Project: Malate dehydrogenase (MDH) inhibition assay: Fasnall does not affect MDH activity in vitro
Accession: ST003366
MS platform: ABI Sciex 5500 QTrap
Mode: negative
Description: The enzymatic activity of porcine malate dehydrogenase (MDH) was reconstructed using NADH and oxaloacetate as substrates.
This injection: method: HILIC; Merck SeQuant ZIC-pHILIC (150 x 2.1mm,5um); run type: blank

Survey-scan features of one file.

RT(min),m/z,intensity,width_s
1.33,93.035,1.7e2,5
1.84,93.035,1.0e2,2
2.23,78.960,1.3e2,8
2.62,73.030,7.1e4,8
2.65,88.052,2.6e4,6
2.67,78.960,1.3e2,6
2.76,87.009,4.3e2,5
2.91,59.014,4.9e5,119
2.97,78.960,1.3e2,3
3.30,44.998,9.4e5,120
3.57,78.960,8.7e1,12
3.65,147.045,3.1e2,3
3.81,78.960,5.9e1,7
3.86,147.045,5.2e2,7
4.04,78.960,1.3e2,4
4.08,78.960,2.4e2,4
4.18,147.045,3.1e2,6
4.59,78.960,8.7e1,5
4.76,78.960,4.6e2,4
4.76,78.960,1.8e2,7
5.13,78.960,1.8e2,8
5.25,408.011,1.3e2,5
5.43,88.040,9.0e3,104
5.79,408.011,2.0e2,6
5.91,79.957,1.2e3,5
5.92,102.056,6.0e3,8
5.96,78.960,1.5e2,19
6.01,128.035,5.1e2,7
6.11,120.012,5.6e4,5
6.15,128.035,7.1e2,10
6.34,99.009,7.9e3,118
6.34,88.040,6.8e3,4
6.50,88.040,7.0e3,4
6.70,120.012,3.4e4,5
6.70,88.040,5.3e3,5
6.72,128.035,4.1e2,7
6.75,115.004,4.0e3,5
6.85,79.957,1.6e3,6
6.86,88.040,6.8e3,5
6.86,74.007,6.9e2,5
6.93,73.033,1.3e4,119
6.95,120.012,3.6e3,5
6.95,74.007,8.6e2,6
7.04,79.957,6.0e2,6
7.28,88.040,4.7e3,7
7.36,120.012,2.1e3,12
7.36,74.007,6.0e2,6
7.41,79.957,1.0e3,16
7.58,120.012,1.4e3,4
7.59,115.004,1.6e4,57
7.59,71.014,7.2e3,13
7.66,71.014,6.4e3,31
7.72,120.012,1.6e3,5
8.37,88.040,7.7e3,64
8.48,87.009,1.7e3,4
9.21,408.011,8.7e1,8
11.13,173.009,2.6e3,138
11.15,111.009,1.5e4,103
12.92,131.083,7.5e3,24
12.97,156.078,5.9e2,17
